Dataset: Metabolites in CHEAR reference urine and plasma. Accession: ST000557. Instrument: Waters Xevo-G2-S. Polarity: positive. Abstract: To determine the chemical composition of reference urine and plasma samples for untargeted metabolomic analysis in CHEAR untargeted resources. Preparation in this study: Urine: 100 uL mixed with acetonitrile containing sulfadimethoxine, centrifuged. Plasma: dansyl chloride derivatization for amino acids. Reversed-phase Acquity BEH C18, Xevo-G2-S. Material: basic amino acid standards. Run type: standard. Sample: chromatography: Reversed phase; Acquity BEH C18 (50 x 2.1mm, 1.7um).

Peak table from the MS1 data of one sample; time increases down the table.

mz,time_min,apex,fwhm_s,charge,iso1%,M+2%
1111.403,8.16,2.1e2,7,-,-,-
1149.535,8.16,1.9e2,14,-,-,-
1113.447,8.16,1.5e2,13,-,-,-
558.263,8.18,1.3e3,9,-,-,-
557.215,8.18,8.7e2,9,-,-,-
556.127,8.18,8.1e2,5,-,-,-
1133.546,8.18,5.7e2,7,-,-,-
397.182,8.18,4.2e2,6,-,-,-
1149.491,8.18,4.1e2,9,1,41,-
600.228,8.18,3.9e2,10,-,-,-
128.062,8.18,2.2e2,20,-,-,-
271.990,8.18,2.1e2,11,-,-,-
149.016,8.18,2.0e2,7,-,-,-
1133.450,8.18,2.0e2,6,-,-,-
576.250,8.18,1.9e2,7,-,-,-
582.721,8.18,1.6e2,13,-,-,-
627.318,8.18,1.4e2,12,-,-,-
136.076,8.18,1.2e2,10,-,-,-
1156.521,8.18,7.1e1,14,-,-,-
279.089,8.20,8.2e2,5,-,-,-
257.013,8.20,5.6e2,18,-,-,-
579.277,8.21,8.8e2,11,-,-,-
297.622,8.21,8.6e2,6,-,-,-
1133.503,8.21,6.8e2,7,-,-,-
557.194,8.21,6.0e2,17,-,-,-
1133.566,8.21,3.4e2,9,1,97,-
1114.578,8.21,3.0e2,21,-,-,-
1111.346,8.21,2.6e2,7,-,-,-
1135.522,8.21,2.1e2,10,-,-,-
256.022,8.21,1.9e2,9,-,-,-
580.289,8.21,1.3e2,8,-,-,-
149.078,8.21,1.2e2,9,-,-,-
171.151,8.21,8.7e1,11,-,-,-
594.188,8.21,8.1e1,8,-,-,-
1111.477,8.23,1.1e3,13,-,-,-
297.613,8.23,1.1e3,7,-,-,-
556.145,8.23,7.6e2,8,-,-,-
270.995,8.23,2.1e2,11,-,-,-
538.270,8.23,1.7e2,4,-,-,-
1135.486,8.23,1.4e2,5,-,-,-
1164.440,8.23,9.8e1,11,-,-,-
99.525,8.23,8.9e1,7,-,-,-
519.331,8.23,7.0e1,9,-,-,-
269.996,8.25,6.6e2,12,-,-,-
1112.458,8.25,4.8e2,8,-,-,-
271.975,8.25,2.2e2,8,-,-,-
397.172,8.25,1.9e2,5,-,-,-
600.210,8.25,1.7e2,6,-,-,-
1149.474,8.25,1.7e2,13,-,-,-
1164.477,8.25,1.1e2,10,-,-,-
576.260,8.25,1.1e2,6,-,-,-
1112.598,8.26,1.4e3,35,-,-,-
271.047,8.26,1.3e3,9,-,-,-
556.171,8.26,8.0e2,11,-,-,-
557.162,8.26,2.5e2,8,-,-,-
298.127,8.26,2.3e2,6,-,-,-
1135.554,8.26,1.8e2,6,-,-,-
1113.566,8.30,7.6e2,6,-,-,-
271.995,8.30,3.9e2,4,-,-,-
172.118,8.30,3.5e2,4,-,-,-
558.226,8.30,3.5e2,7,-,-,-
157.087,8.30,1.2e2,8,-,-,-
255.022,8.32,8.4e2,14,-,-,-
273.044,8.32,7.0e2,9,-,-,-
273.028,8.32,5.4e2,9,-,-,-
115.057,8.32,1.6e2,6,-,-,-
136.077,8.32,1.3e2,4,-,-,-
155.078,8.32,1.2e2,8,-,-,-
273.021,8.34,4.0e2,10,-,-,-
398.185,8.34,1.5e2,9,-,-,-
579.243,8.35,4.4e2,5,-,-,-
539.265,8.35,1.3e2,17,-,-,-
140.049,8.35,5.5e1,6,-,-,-
1149.492,8.39,3.2e2,6,-,-,-
1155.530,8.39,1.8e2,16,-,-,-
580.239,8.40,3.2e2,8,-,-,-
193.042,8.40,1.6e2,16,-,-,-
595.236,8.40,1.3e2,6,-,-,-
270.082,8.40,6.8e1,8,-,-,-
1133.539,8.42,4.6e2,10,-,-,-
191.037,8.42,1.1e2,12,-,-,-
1135.525,8.44,2.3e2,4,-,-,-
154.054,8.44,2.1e2,10,-,-,-
595.246,8.44,1.3e2,21,-,-,-
280.089,8.44,9.7e1,10,-,-,-
125.985,8.44,9.3e1,10,-,-,-
136.075,8.44,6.6e1,6,-,-,-
556.157,8.46,1.2e3,7,-,-,-
1114.541,8.46,3.4e2,9,-,-,-
269.963,8.46,2.7e2,8,-,-,-
149.020,8.46,2.5e2,5,-,-,-
556.083,8.46,2.5e2,13,-,-,-
155.073,8.46,2.5e2,7,-,-,-
115.055,8.46,2.4e2,9,-,-,-
1178.484,8.46,2.0e2,21,1,47,-
557.087,8.46,1.8e2,12,-,-,-
199.182,8.46,1.8e2,14,-,-,-
1135.486,8.46,1.6e2,11,-,-,-
279.169,8.46,1.5e2,7,-,-,-
581.255,8.46,1.4e2,10,-,-,-
601.235,8.46,1.4e2,10,-,-,-
279.065,8.46,1.3e2,6,-,-,-
171.149,8.46,1.3e2,6,-,-,-
575.210,8.46,1.3e2,20,-,-,-
91.054,8.46,1.1e2,9,-,-,-
1111.307,8.46,7.9e1,8,-,-,-
151.006,8.46,6.7e1,10,-,-,-
297.603,8.48,7.1e2,11,-,-,-
1134.506,8.48,5.5e2,16,-,-,-
1111.418,8.48,5.3e2,7,-,-,-
154.061,8.48,4.8e2,24,-,-,-
1113.496,8.48,3.8e2,9,1,46,-
280.101,8.48,2.3e2,5,-,-,-
193.056,8.48,2.1e2,5,-,-,-
273.049,8.49,5.1e2,9,-,-,-
1111.440,8.49,4.4e2,10,1,97,-
558.216,8.49,3.9e2,9,-,-,-
594.228,8.49,3.5e2,7,-,-,-
538.264,8.49,3.4e2,11,-,-,-
257.022,8.49,2.9e2,8,-,-,-
575.230,8.49,2.7e2,9,-,-,-
1149.469,8.49,2.0e2,9,-,-,-
1134.441,8.49,1.7e2,11,-,-,-
271.966,8.49,1.4e2,14,-,-,-
393.205,8.49,1.4e2,7,-,-,-
556.049,8.49,1.4e2,10,-,-,-
538.240,8.49,1.3e2,8,-,-,-
269.918,8.49,1.1e2,7,-,-,-
190.042,8.49,1.1e2,7,-,-,-
1112.272,8.49,7.5e1,7,-,-,-
579.257,8.51,1.5e3,11,-,-,-
279.094,8.51,8.4e2,22,-,-,-
269.985,8.51,6.5e2,12,-,-,-
600.254,8.51,3.8e2,12,-,-,-
397.198,8.51,3.6e2,13,-,-,-
269.942,8.51,3.3e2,6,-,-,-
271.978,8.51,2.9e2,8,-,-,-
556.382,8.51,2.3e2,8,-,-,-
1133.458,8.51,2.3e2,20,1,90,-
556.058,8.51,1.6e2,13,-,-,-
578.139,8.51,1.6e2,4,-,-,-
601.225,8.51,1.5e2,8,-,-,-
136.069,8.51,9.3e1,8,-,-,-
269.999,8.53,1.2e3,10,-,-,-
558.246,8.53,1.1e3,5,1,15,-
257.008,8.53,9.5e2,19,-,-,-
594.237,8.53,8.0e2,8,-,-,-
559.279,8.53,6.2e2,7,-,-,-
556.142,8.53,5.8e2,6,-,-,-
1114.557,8.53,5.1e2,8,1,28,-
556.107,8.53,4.8e2,12,-,-,-
397.189,8.53,4.5e2,11,-,-,-
579.228,8.53,4.3e2,12,-,-,-
298.115,8.53,3.6e2,15,2,28,-
580.274,8.53,3.3e2,12,-,-,-
556.073,8.53,3.2e2,9,-,-,-
578.184,8.53,3.0e2,14,-,-,-
576.262,8.53,2.7e2,12,-,-,-
575.743,8.53,2.6e2,30,-,-,-
157.088,8.53,2.2e2,5,-,-,-
256.990,8.53,2.2e2,23,-,-,-
556.009,8.53,1.8e2,6,-,-,-
578.104,8.53,9.2e1,7,-,-,-
273.033,8.54,1.2e3,18,-,-,-
297.618,8.54,8.8e2,15,1,11,-
575.251,8.54,5.6e2,7,-,-,-
1177.465,8.54,2.8e2,10,-,-,-
425.179,8.54,2.7e2,11,-,-,-
519.327,8.54,2.2e2,13,-,-,-
558.199,8.54,1.7e2,11,-,-,-
1164.454,8.54,1.6e2,21,-,-,-
1150.461,8.54,1.3e2,6,-,-,-
1156.481,8.54,1.2e2,12,-,-,-
1115.590,8.54,8.6e1,8,-,-,-
1174.457,8.54,8.4e1,8,-,-,-
1112.486,8.56,1.2e3,29,-,-,-
1133.546,8.56,8.8e2,5,1,42,28
579.238,8.56,8.0e2,7,-,-,-
600.228,8.56,4.5e2,10,-,-,-
559.307,8.56,3.1e2,13,-,-,-
279.112,8.56,2.0e2,8,-,-,-
397.155,8.56,1.7e2,8,-,-,-
145.069,8.56,1.5e2,7,-,-,-
137.992,8.56,8.1e1,8,-,-,-
151.010,8.56,6.1e1,9,-,-,-
575.266,8.60,4.0e2,7,-,-,-
256.030,8.60,1.9e2,12,-,-,-
157.078,8.60,1.3e2,11,-,-,-
191.051,8.62,3.8e2,5,-,-,-
393.211,8.62,1.7e2,9,-,-,-
425.170,8.62,1.5e2,5,-,-,-
191.056,8.65,3.7e2,3,-,-,-
580.291,8.65,1.9e2,9,-,-,-
156.077,8.65,1.5e2,9,-,-,-
115.057,8.65,1.2e2,13,-,-,-
90.528,8.70,2.1e2,16,-,-,-
128.066,8.70,1.2e2,9,-,-,-
255.007,8.72,1.5e3,7,-,-,-
279.100,8.72,5.6e2,9,-,-,-
154.060,8.72,3.3e2,18,-,-,-
